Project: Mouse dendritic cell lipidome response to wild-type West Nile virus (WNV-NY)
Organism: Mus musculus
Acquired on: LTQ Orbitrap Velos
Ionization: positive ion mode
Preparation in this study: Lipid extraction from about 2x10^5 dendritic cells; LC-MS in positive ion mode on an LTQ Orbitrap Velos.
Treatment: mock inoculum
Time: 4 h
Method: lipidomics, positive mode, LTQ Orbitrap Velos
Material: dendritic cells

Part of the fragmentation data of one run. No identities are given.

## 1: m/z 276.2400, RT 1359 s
|mz|I [%]|
|---:|---:|
|135.1191|4|
|149.0928|5|
|159.1285|2|
|161.0886|7|
|163.1382|4|
|175.1138|10|
|217.1407|3|
|241.1615|30|
|258.2257|13|
|259.1749|100|

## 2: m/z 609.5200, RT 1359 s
|mz|I [%]|
|---:|---:|
|100.0292|5|
|104.1082|17|
|105.8932|5|
|149.0473|7|
|167.0588|6|
|221.0860|15|
|239.0974|17|
|299.0645|15|
|316.7724|6|
|332.2234|30|
|355.0734|100|
|358.2157|5|
|361.4447|5|
|380.3060|6|
|415.0371|13|
|480.5486|5|
|501.2088|12|
|518.1116|5|

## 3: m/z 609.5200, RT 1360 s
|mz|I [%]|
|---:|---:|
|221.0735|6|
|281.0106|7|
|326.3978|3|
|332.2485|9|
|355.0664|100|
|371.0366|3|
|435.3757|3|
|451.2776|3|
|501.2582|4|
|536.4398|4|
|537.4565|5|
|549.5221|3|
|554.2653|3|
|577.3152|13|
|591.4698|24|
|592.4612|11|
|593.2484|6|
|600.7804|8|

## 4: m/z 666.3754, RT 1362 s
|mz|I [%]|
|---:|---:|
|215.1453|4|
|223.0541|5|
|271.2085|8|
|279.1172|10|
|335.1805|11|
|433.1583|6|
|453.1277|8|
|509.1902|43|
|565.2541|15|
|621.3165|100|

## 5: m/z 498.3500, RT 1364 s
|mz|I [%]|
|---:|---:|
|104.0826|8|
|105.0752|4|
|184.0109|25|
|185.0181|11|
|186.0068|6|
|478.3895|5|
|479.3811|40|
|480.3569|100|
|481.3973|5|

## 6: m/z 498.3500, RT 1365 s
|mz|I [%]|
|---:|---:|
|104.0700|9|
|105.0965|3|
|184.0101|26|
|185.0199|12|
|186.0324|6|
|478.4843|4|
|479.3764|39|
|480.3642|100|
|481.3860|4|

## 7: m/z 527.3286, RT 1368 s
|mz|I [%]|
|---:|---:|
|135.0521|5|
|149.0993|3|
|163.1241|2|
|191.1167|83|
|397.3700|5|
|398.1734|84|
|398.7775|3|
|454.1971|71|
|509.5891|17|
|510.3594|100|

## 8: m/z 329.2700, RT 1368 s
|mz|I [%]|
|---:|---:|
|81.0923|16|
|83.0634|71|
|95.0900|20|
|101.0502|99|
|109.1436|20|
|117.0191|14|
|123.1342|16|
|137.1056|17|
|211.1508|77|
|229.1840|63|
|251.0048|35|
|252.9760|75|
|268.3134|19|
|269.2948|10|
|272.8864|10|
|281.2131|100|
|311.2282|64|
|312.2995|10|

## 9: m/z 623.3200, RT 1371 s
|mz|I [%]|
|---:|---:|
|271.2063|8|
|272.2164|9|
|335.1791|6|
|336.2026|9|
|337.3349|9|
|361.2326|7|
|377.0970|6|
|378.1490|6|
|417.2090|36|
|433.1975|38|
|434.2052|60|
|435.1819|18|
|454.2514|6|
|509.3490|7|
|510.2804|25|
|511.2664|37|
|566.3486|32|
|567.3216|100|

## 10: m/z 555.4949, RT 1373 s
|mz|I [%]|
|---:|---:|
|243.2488|11|
|261.1413|10|
|278.2848|23|
|304.1713|5|
|353.1006|8|
|355.1310|8|
|429.8533|6|
|431.5081|7|
|443.2650|7|
|483.4863|7|
|497.4644|6|
|499.3427|66|
|520.4739|14|
|521.5130|14|
|527.4480|7|
|537.4698|25|
|538.4795|100|
|539.5609|9|

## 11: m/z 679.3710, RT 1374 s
|mz|I [%]|
|---:|---:|
|194.0880|41|
|220.2170|28|
|245.1489|21|
|353.7320|23|
|382.2591|26|
|428.3940|32|
|473.1494|21|
|518.4253|23|
|534.5130|18|
|537.5432|20|
|551.8013|21|
|621.4574|42|
|623.1978|43|
|630.4265|100|
|643.5122|42|
|648.5459|25|
|661.5010|82|
|662.5480|89|

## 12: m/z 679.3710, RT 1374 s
|mz|I [%]|
|---:|---:|
|220.2093|28|
|292.1463|18|
|333.2559|17|
|384.3476|21|
|385.2066|15|
|421.8899|16|
|437.5107|12|
|496.5006|13|
|530.4351|18|
|550.0872|18|
|591.4367|13|
|621.5098|36|
|623.4690|34|
|630.4928|100|
|647.3197|31|
|661.4655|60|
|662.6484|77|
|671.4965|13|

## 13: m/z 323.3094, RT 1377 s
|mz|I [%]|
|---:|---:|
|123.1032|9|
|151.1093|7|
|163.1401|4|
|181.1184|7|
|193.1194|6|
|221.1821|5|
|233.1573|8|
|235.0615|5|
|251.2625|8|
|261.2666|6|
|267.2084|59|
|269.3007|5|
|278.2784|77|
|282.1294|5|
|287.2870|19|
|291.3259|11|
|305.2131|100|
|306.3470|17|

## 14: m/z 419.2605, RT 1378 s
|mz|I [%]|
|---:|---:|
|95.0871|6|
|98.9853|20|
|102.0924|16|
|111.0820|5|
|125.0014|12|
|155.0120|25|
|163.0171|21|
|176.1664|27|
|232.2305|6|
|265.2554|100|
|288.2931|19|
|289.2977|6|
|373.2561|6|

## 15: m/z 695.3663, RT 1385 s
|mz|I [%]|
|---:|---:|
|300.9129|23|
|311.3663|79|
|339.3179|27|
|387.8316|32|
|424.2731|21|
|478.2546|28|
|493.7495|45|
|519.5823|24|
|565.9199|29|
|622.4805|58|
|639.5958|68|
|651.5097|21|
|659.4418|31|
|663.3864|69|
|674.8777|25|
|676.2375|20|
|677.6929|100|
|678.5557|25|

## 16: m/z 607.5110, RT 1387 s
|mz|I [%]|
|---:|---:|
|279.1004|7|
|283.3054|6|
|298.1178|5|
|335.1977|8|
|336.1992|13|
|337.2366|11|
|461.2715|5|
|495.3306|10|
|517.2469|5|
|547.4287|5|
|548.3643|17|
|549.4837|5|
|551.2578|73|
|571.4688|8|
|572.4375|7|
|589.3928|100|
|590.3333|25|
|598.8978|14|

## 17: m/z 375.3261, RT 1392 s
|mz|I [%]|
|---:|---:|
|263.0497|39|
|319.1128|100|
|343.2307|3|

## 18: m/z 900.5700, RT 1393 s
|mz|I [%]|
|---:|---:|
|433.1682|2|
|509.2141|4|
|510.2898|2|
|565.2777|5|
|566.3181|5|
|567.2826|3|
|601.5833|4|
|603.6250|2|
|621.3018|27|
|622.3235|65|
|623.4017|100|
|636.6385|2|
|844.3112|5|
|865.8022|3|
|866.5159|4|
|871.8003|2|
|883.8608|3|

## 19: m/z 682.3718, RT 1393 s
|mz|I [%]|
|---:|---:|
|125.0828|3|
|147.9863|3|
|163.9053|3|
|202.0587|3|
|230.8906|3|
|258.0309|3|
|307.9351|4|
|337.0279|8|
|366.2718|4|
|371.8359|4|
|393.0896|16|
|404.2555|3|
|404.4520|3|
|436.9803|3|
|469.1232|6|
|525.1838|38|
|581.2488|100|
|637.3129|10|

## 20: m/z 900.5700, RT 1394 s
|mz|I [%]|
|---:|---:|
|336.2681|2|
|509.1768|3|
|511.3437|3|
|565.3112|3|
|566.3950|4|
|567.4503|6|
|601.4922|4|
|603.6426|3|
|621.3079|26|
|622.2920|100|
|623.3447|78|
|624.7710|3|
|696.3281|2|
|805.1526|3|
|840.3762|2|
|844.4464|4|
|882.3954|6|
|883.8524|4|

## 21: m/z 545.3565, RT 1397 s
|mz|I [%]|
|---:|---:|
|292.2931|9|
|306.7237|8|
|317.2607|10|
|377.2821|9|
|409.2668|11|
|442.3975|18|
|457.5269|8|
|467.4581|8|
|468.4947|12|
|473.5169|13|
|474.2285|28|
|485.7844|25|
|486.4634|100|
|489.2897|11|
|500.3647|26|
|527.2765|51|
|528.5588|31|
|536.4503|10|

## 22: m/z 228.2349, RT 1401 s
|mz|I [%]|
|---:|---:|
|94.9971|10|
|100.0008|7|
|116.1469|29|
|124.1076|8|
|139.0047|13|
|140.8927|7|
|158.1381|8|
|164.0156|9|
|166.2037|21|
|168.1063|11|
|175.2249|33|
|184.1776|27|
|191.1100|12|
|192.0793|17|
|196.1903|19|
|200.1837|16|
|211.1140|100|
|212.1219|8|

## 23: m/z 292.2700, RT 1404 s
|mz|I [%]|
|---:|---:|
|149.0973|4|
|151.1888|5|
|163.1370|7|
|165.1885|5|
|168.1947|6|
|173.1273|5|
|177.1306|8|
|180.1450|4|
|187.1844|6|
|191.1721|7|
|194.2294|4|
|196.2272|4|
|201.1763|5|
|205.1381|4|
|247.2249|4|
|257.2554|27|
|274.2191|17|
|275.2341|100|

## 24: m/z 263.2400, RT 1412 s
|mz|I [%]|
|---:|---:|
|95.0818|6|
|109.1096|8|
|121.0828|4|
|123.0687|6|
|135.0831|6|
|137.0844|6|
|147.1031|3|
|149.0999|10|
|150.1123|3|
|151.1242|5|
|161.0754|5|
|163.1274|10|
|165.1510|7|
|175.1017|5|
|179.1699|3|
|189.1534|5|
|244.2066|13|
|245.1891|100|

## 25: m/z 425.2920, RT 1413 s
|mz|I [%]|
|---:|---:|
|207.1387|3|
|287.2175|3|
|299.2775|3|
|335.3004|10|
|337.2863|3|
|351.3288|3|
|353.2874|17|
|365.3260|6|
|369.3889|7|
|376.2924|3|
|379.2781|7|
|380.3216|3|
|389.2786|6|
|395.3209|3|
|397.3598|5|
|407.3551|52|
|408.3618|100|
|409.2717|4|

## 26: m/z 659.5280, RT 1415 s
|mz|I [%]|
|---:|---:|
|125.1330|6|
|135.0777|25|
|153.1814|7|
|155.1050|67|
|170.1147|7|
|171.0976|17|
|172.1636|100|
|188.1006|43|
|293.3399|8|
|365.3509|9|
|380.2867|15|
|500.4292|12|
|517.4448|8|
|596.5028|6|
|601.6183|11|
|602.3519|7|
|641.5808|14|
|650.8149|8|

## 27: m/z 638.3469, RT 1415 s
|mz|I [%]|
|---:|---:|
|337.0259|3|
|393.0913|9|
|394.0947|8|
|525.1851|9|
|526.1890|24|
|581.2485|13|
|582.2521|100|

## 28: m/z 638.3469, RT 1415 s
|mz|I [%]|
|---:|---:|
|526.2667|5|
|581.3448|18|
|582.3365|100|
|583.3270|3|
|621.3705|19|

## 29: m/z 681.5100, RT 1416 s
|mz|I [%]|
|---:|---:|
|195.1601|37|
|294.2693|32|
|311.3130|28|
|338.3690|19|
|352.3743|23|
|443.8812|25|
|468.8673|20|
|605.6033|20|
|609.3729|21|
|612.5322|20|
|622.4664|100|
|623.6478|33|
|625.3805|91|
|646.4789|36|
|663.6292|64|
|665.1514|45|
|670.3140|70|
|673.0684|29|

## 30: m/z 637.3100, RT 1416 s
|mz|I [%]|
|---:|---:|
|393.0907|7|
|525.1855|20|
|581.2493|100|
|637.3123|34|

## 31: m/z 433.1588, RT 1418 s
|mz|I [%]|
|---:|---:|
|215.0714|9|
|222.9828|8|
|226.9456|3|
|244.9623|12|
|271.2026|2|
|279.1370|28|
|320.9756|39|
|322.8403|5|
|335.1725|11|
|377.0530|100|
|414.3774|3|
|415.4308|10|
|416.3202|5|

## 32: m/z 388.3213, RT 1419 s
|mz|I [%]|
|---:|---:|
|201.0740|4|
|213.1025|5|
|229.1108|12|
|230.1599|8|
|231.2440|11|
|240.0831|8|
|247.2262|4|
|258.0434|8|
|261.1146|8|
|265.1747|12|
|289.1034|6|
|300.3659|8|
|325.3566|7|
|332.1296|13|
|353.4015|13|
|361.2671|7|
|370.4442|38|
|371.4338|100|

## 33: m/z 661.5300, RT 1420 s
|mz|I [%]|
|---:|---:|
|135.0719|24|
|155.1316|69|
|172.0983|100|
|173.2024|82|
|174.0645|18|
|188.0595|41|
|189.1062|28|
|334.2588|39|
|517.3717|19|
|547.7014|20|
|605.6416|28|
|614.6009|18|
|615.5413|29|
|629.4053|20|
|643.4036|41|
|644.5205|35|
|647.6093|20|
|650.0738|18|

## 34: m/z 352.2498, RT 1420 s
|mz|I [%]|
|---:|---:|
|150.0623|3|
|164.1266|7|
|165.1324|30|
|166.1891|7|
|193.0374|24|
|194.0595|44|
|210.1311|15|
|237.2333|3|
|238.0427|11|
|239.0587|3|
|278.2648|4|
|279.2915|3|
|280.2611|4|
|306.2094|47|
|310.3513|12|
|317.2669|18|
|334.2661|71|
|335.2683|100|

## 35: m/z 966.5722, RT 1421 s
|mz|I [%]|
|---:|---:|
|407.3747|6|
|495.3807|7|
|548.3599|7|
|573.2122|7|
|629.2821|33|
|736.6466|8|
|767.5933|15|
|779.5021|8|
|794.3899|6|
|841.3876|6|
|906.7073|7|
|910.3790|7|
|916.5469|8|
|917.2991|70|
|923.3434|6|
|948.6248|17|
|949.7388|100|
|950.5111|7|

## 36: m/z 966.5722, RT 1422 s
|mz|I [%]|
|---:|---:|
|289.0191|6|
|447.3527|6|
|465.0913|6|
|531.4492|6|
|629.1844|35|
|676.5862|7|
|767.5760|15|
|785.5308|6|
|829.3671|7|
|842.4678|7|
|885.5200|8|
|905.6040|6|
|917.3818|56|
|923.5819|6|
|934.3177|8|
|937.6606|7|
|948.9335|43|
|949.7198|100|

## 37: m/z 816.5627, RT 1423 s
|mz|I [%]|
|---:|---:|
|195.0022|15|
|487.2270|27|
|519.4697|15|
|545.6964|17|
|639.2787|11|
|644.5138|9|
|695.3286|11|
|707.9041|16|
|727.3154|12|
|756.4736|8|
|760.5608|15|
|761.4192|12|
|767.4069|8|
|778.5243|13|
|781.5763|12|
|785.1323|18|
|798.5657|30|
|799.6525|100|

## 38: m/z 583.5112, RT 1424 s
|mz|I [%]|
|---:|---:|
|102.8579|8|
|111.8438|8|
|165.8652|7|
|296.7464|9|
|297.1275|34|
|316.3633|8|
|332.9190|7|
|339.2317|8|
|353.1905|11|
|406.0811|7|
|422.4336|8|
|526.1926|13|
|527.1992|100|
|528.2126|12|

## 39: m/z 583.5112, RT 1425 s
|mz|I [%]|
|---:|---:|
|219.1104|5|
|339.3725|5|
|455.3197|4|
|471.1071|3|
|473.1064|2|
|525.3527|2|
|526.2603|6|
|527.2693|100|
|528.2473|19|
|565.4566|7|
|566.5667|5|

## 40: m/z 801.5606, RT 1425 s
|mz|I [%]|
|---:|---:|
|203.0765|7|
|219.1407|100|
|504.1967|4|
|560.3716|5|
|640.4141|8|
|728.3948|10|
|783.2792|3|
|784.4381|29|

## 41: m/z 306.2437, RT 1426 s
|mz|I [%]|
|---:|---:|
|139.1625|6|
|152.1352|6|
|159.1596|6|
|196.1658|10|
|208.1253|5|
|210.1901|11|
|222.2262|6|
|224.2545|10|
|246.1709|6|
|250.1154|20|
|264.2543|6|
|269.3162|10|
|271.2674|18|
|278.2122|12|
|287.3360|11|
|288.3315|70|
|289.2293|100|
|291.1590|5|

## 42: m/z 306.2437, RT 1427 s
|mz|I [%]|
|---:|---:|
|163.1268|11|
|164.0104|17|
|164.9544|9|
|170.1711|11|
|177.2187|6|
|179.2216|7|
|184.2339|9|
|194.2207|18|
|214.2133|6|
|217.0662|6|
|236.2795|12|
|246.2633|14|
|247.2196|8|
|264.2983|9|
|271.2292|19|
|287.2401|15|
|289.2252|100|
|298.0798|12|

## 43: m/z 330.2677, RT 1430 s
|mz|I [%]|
|---:|---:|
|172.1755|10|
|175.0516|11|
|181.1858|8|
|203.1455|7|
|224.1354|6|
|253.0488|13|
|254.1900|18|
|269.2746|17|
|270.2244|21|
|274.1910|7|
|285.2119|13|
|286.1956|7|
|288.2039|8|
|294.1942|16|
|296.2994|10|
|300.2867|12|
|312.2789|93|
|313.1137|100|

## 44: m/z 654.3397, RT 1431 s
|mz|I [%]|
|---:|---:|
|95.0867|11|
|133.0860|10|
|147.0144|9|
|174.9741|11|
|184.0753|100|
|185.0790|22|
|259.1724|33|
|269.1712|9|
|283.2667|15|
|311.2977|15|
|581.2511|19|
|598.2299|25|
|637.3250|14|
|646.4770|9|

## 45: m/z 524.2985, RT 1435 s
|mz|I [%]|
|---:|---:|
|104.1082|48|
|105.1113|13|
|108.0463|3|
|184.0753|100|
|185.0789|30|
|186.0796|15|
|239.0490|11|
|283.1102|2|
|283.2651|3|
|413.0580|2|
|469.1232|33|
|506.3576|8|

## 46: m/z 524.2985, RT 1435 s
|mz|I [%]|
|---:|---:|
|184.0208|11|
|185.0071|3|
|194.9654|7|
|413.1472|2|
|468.4958|3|
|469.1146|100|
|505.4233|28|
|506.3993|30|
|507.3420|4|

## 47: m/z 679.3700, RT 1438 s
|mz|I [%]|
|---:|---:|
|184.1027|35|
|194.1500|14|
|220.0994|22|
|281.3016|19|
|292.2953|18|
|335.2877|19|
|343.0304|21|
|382.3430|48|
|548.4783|15|
|567.4283|21|
|615.6270|24|
|621.4058|25|
|623.2773|100|
|634.0508|14|
|648.5186|18|
|651.1183|22|
|661.3205|49|
|662.5249|94|

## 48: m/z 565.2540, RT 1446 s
|mz|I [%]|
|---:|---:|
|215.1201|4|
|241.1548|3|
|271.1895|10|
|279.0621|5|
|281.3210|2|
|309.3078|2|
|335.1185|18|
|453.0958|7|
|509.2191|100|
|547.4600|3|

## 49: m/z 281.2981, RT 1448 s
|mz|I [%]|
|---:|---:|
|123.1216|3|
|125.1674|3|
|128.0553|5|
|137.1835|3|
|147.0417|3|
|165.1406|4|
|166.1469|4|
|171.1873|5|
|179.1177|11|
|185.1750|3|
|196.2143|3|
|199.1860|4|
|239.1953|3|
|245.2678|8|
|246.2468|39|
|249.1586|3|
|263.2907|43|
|264.2179|100|

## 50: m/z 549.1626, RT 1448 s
|mz|I [%]|
|---:|---:|
|116.9628|100|
|433.2749|5|
|443.3369|6|
|469.1943|2|
|477.4007|5|
|491.4391|5|
|493.2510|16|
|505.5360|2|
|530.4542|2|
|531.4343|5|
|532.4550|3|

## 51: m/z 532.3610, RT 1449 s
|mz|I [%]|
|---:|---:|
|319.1125|13|
|375.1760|100|
|431.2390|32|
|487.3020|5|

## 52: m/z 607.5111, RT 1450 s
|mz|I [%]|
|---:|---:|
|278.2918|13|
|279.0138|12|
|280.2647|16|
|294.2025|20|
|330.2141|21|
|335.2323|21|
|336.3200|40|
|337.2153|19|
|495.2683|17|
|549.6096|11|
|550.3403|14|
|551.4011|100|
|571.5500|12|
|575.4871|11|
|589.6481|44|
|590.5829|14|
|596.2411|24|
|598.5093|14|

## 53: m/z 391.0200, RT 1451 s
|mz|I [%]|
|---:|---:|
|117.0113|48|
|147.0222|19|
|165.0330|7|
|226.9892|1|
|245.0000|11|
|306.9566|3|
|324.9674|5|
|361.0039|18|
|391.0152|100|

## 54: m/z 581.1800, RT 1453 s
|mz|I [%]|
|---:|---:|
|117.0113|100|
|118.0147|24|
|119.0155|10|
|147.1185|7|
|239.0496|5|
|279.1182|3|
|280.1208|3|
|281.1236|3|
|295.1129|3|
|337.0273|30|
|393.0909|40|
|435.1653|5|
|469.1230|17|
|525.1859|65|
|551.1693|8|

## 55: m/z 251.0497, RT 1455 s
|mz|I [%]|
|---:|---:|
|123.1110|13|
|135.0979|7|
|137.1450|5|
|139.1373|5|
|151.1583|6|
|167.1722|9|
|173.1055|5|
|175.0045|46|
|177.0672|6|
|179.1222|7|
|181.2198|5|
|193.1406|6|
|195.1915|6|
|207.1156|6|
|209.1237|17|
|215.1743|7|
|232.2780|18|
|233.2160|100|

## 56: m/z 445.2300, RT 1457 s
|mz|I [%]|
|---:|---:|
|109.1387|7|
|155.0478|7|
|161.0300|5|
|175.1074|8|
|225.0143|27|
|239.0038|100|
|240.0236|2|
|281.0962|6|
|302.2880|3|
|337.1717|23|
|338.2462|2|
|343.1745|2|
|389.1522|5|
|399.3532|3|
|427.3412|39|
|428.2669|3|
|429.0819|11|

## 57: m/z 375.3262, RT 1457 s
|mz|I [%]|
|---:|---:|
|263.0499|45|
|319.1129|100|

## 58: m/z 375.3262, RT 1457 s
|mz|I [%]|
|---:|---:|
|135.0770|3|
|142.1599|3|
|155.0800|6|
|158.0721|2|
|171.1492|2|
|172.1014|11|
|173.2164|3|
|188.1352|12|
|216.0519|4|
|217.1507|3|
|263.1289|3|
|319.1227|100|
|320.0108|3|
|357.3422|5|

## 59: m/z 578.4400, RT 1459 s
|mz|I [%]|
|---:|---:|
|117.0113|100|
|147.0226|5|
|223.0549|3|
|258.9367|2|
|279.1181|24|
|418.1526|2|
|433.1583|13|
|549.1620|25|

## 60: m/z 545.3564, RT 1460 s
|mz|I [%]|
|---:|---:|
|104.1081|51|
|105.1114|14|
|112.8908|2|
|112.8971|2|
|113.0989|4|
|146.9832|8|
|147.8519|2|
|155.1077|3|
|155.8414|2|
|253.1951|2|
|255.2479|2|
|258.9148|3|
|259.8127|2|
|442.0678|3|
|470.0846|2|
|485.2689|13|
|486.2722|100|
|539.1127|3|

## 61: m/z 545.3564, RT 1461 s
|mz|I [%]|
|---:|---:|
|264.1776|2|
|393.2283|3|
|455.3991|3|
|463.3417|2|
|473.5405|4|
|482.5056|15|
|485.3806|21|
|486.3200|100|
|487.3047|2|
|489.3335|6|
|500.3251|27|
|501.2209|4|
|509.4056|4|
|510.5861|2|
|513.4956|6|
|527.4158|19|

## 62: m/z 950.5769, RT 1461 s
|mz|I [%]|
|---:|---:|
|291.1840|19|
|477.4868|18|
|518.5042|46|
|530.6061|20|
|546.4213|26|
|637.3880|22|
|778.4851|22|
|856.7122|33|
|860.6548|43|
|876.7938|22|
|886.7687|23|
|887.6206|52|
|892.8236|17|
|915.7587|31|
|917.4598|23|
|932.6732|36|
|933.8025|75|
|950.5778|100|

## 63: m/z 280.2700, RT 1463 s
|mz|I [%]|
|---:|---:|
|149.0957|2|
|151.1057|2|
|156.1198|2|
|165.1394|4|
|168.1890|2|
|170.1044|3|
|178.1606|2|
|179.2005|3|
|184.1648|3|
|198.1487|2|
|221.2281|3|
|244.2854|5|
|245.2157|44|
|262.2363|17|
|263.2132|100|

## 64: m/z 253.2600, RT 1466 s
|mz|I [%]|
|---:|---:|
|85.0890|4|
|95.0862|17|
|97.1159|13|
|109.1362|24|
|151.1525|5|
|152.9785|5|
|165.2112|10|
|167.0876|4|
|170.0881|5|
|179.1128|17|
|183.2095|6|
|193.0938|6|
|207.2159|10|
|211.2094|12|
|217.2354|12|
|219.2276|8|
|235.2542|100|
|237.2586|32|

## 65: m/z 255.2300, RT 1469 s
|mz|I [%]|
|---:|---:|
|109.1065|3|
|114.1211|3|
|127.1528|3|
|129.0521|7|
|135.1773|5|
|142.9735|10|
|149.1254|6|
|157.1361|15|
|164.1772|4|
|171.0893|15|
|185.1692|20|
|196.1033|3|
|199.1823|15|
|219.2120|25|
|220.1993|65|
|223.2509|9|
|237.2110|76|
|238.2095|100|

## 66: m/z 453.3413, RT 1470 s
|mz|I [%]|
|---:|---:|
|151.0644|7|
|165.0885|5|
|175.1097|6|
|205.2052|7|
|215.1807|6|
|223.0302|23|
|255.2133|6|
|257.1690|5|
|259.2136|7|
|261.2122|5|
|279.1936|6|
|301.1753|6|
|397.0840|90|
|398.1180|8|
|407.3514|100|
|409.3659|19|
|435.3730|76|
|436.3684|7|

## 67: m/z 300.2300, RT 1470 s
|mz|I [%]|
|---:|---:|
|126.0941|4|
|139.8833|3|
|174.1565|4|
|188.2254|6|
|200.9761|3|
|239.1115|5|
|240.2085|23|
|241.2683|10|
|246.1963|3|
|247.2981|3|
|257.3129|4|
|258.1003|4|
|265.3000|13|
|268.2948|3|
|272.2337|7|
|281.1424|23|
|282.2731|90|
|283.2217|100|

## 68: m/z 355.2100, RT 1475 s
|mz|I [%]|
|---:|---:|
|149.0276|2|
|158.9702|16|
|215.0173|45|
|225.1149|2|
|263.2167|3|
|264.3204|3|
|265.2467|3|
|266.9561|7|
|269.1510|2|
|281.1514|5|
|282.2514|9|
|283.1830|100|
|299.1585|11|
|301.1766|6|
|319.2234|2|
|337.2503|57|

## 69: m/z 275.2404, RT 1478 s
|mz|I [%]|
|---:|---:|
|83.1019|11|
|95.0974|9|
|107.0560|9|
|137.1066|10|
|149.1047|7|
|151.1331|9|
|163.1234|10|
|175.1315|10|
|177.1466|38|
|179.1874|7|
|187.1526|12|
|191.1853|13|
|193.1067|7|
|201.1801|14|
|205.2446|6|
|217.1767|6|
|219.1527|9|
|257.1875|100|

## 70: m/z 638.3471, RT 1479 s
|mz|I [%]|
|---:|---:|
|337.0270|4|
|393.0910|9|
|394.0947|7|
|525.1852|8|
|526.1893|26|
|581.2496|16|
|582.2526|100|

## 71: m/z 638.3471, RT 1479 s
|mz|I [%]|
|---:|---:|
|526.1804|4|
|581.2999|17|
|582.2940|100|
|621.3436|13|

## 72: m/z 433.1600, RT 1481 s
|mz|I [%]|
|---:|---:|
|159.0100|2|
|215.0941|8|
|223.1167|9|
|227.0331|2|
|244.9431|13|
|271.2427|2|
|279.0843|25|
|320.9814|37|
|322.9900|5|
|335.1448|10|
|376.0774|2|
|377.1022|100|
|378.0042|2|
|398.4052|2|
|414.3814|3|
|415.3133|13|
|416.3182|8|

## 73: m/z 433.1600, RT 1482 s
|mz|I [%]|
|---:|---:|
|159.1146|2|
|215.1230|8|
|223.0232|8|
|244.9603|11|
|271.2921|3|
|279.0948|27|
|320.9703|35|
|322.9391|4|
|335.1273|11|
|377.0992|100|
|377.9728|3|
|387.3391|2|
|414.4348|2|
|415.3455|10|
|416.3471|9|

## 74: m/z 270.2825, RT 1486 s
|mz|I [%]|
|---:|---:|
|158.1087|100|
|171.1161|4|
|172.2018|2|
|213.2448|3|
|214.2721|6|
|251.2685|5|
|252.1855|18|
|253.2214|11|
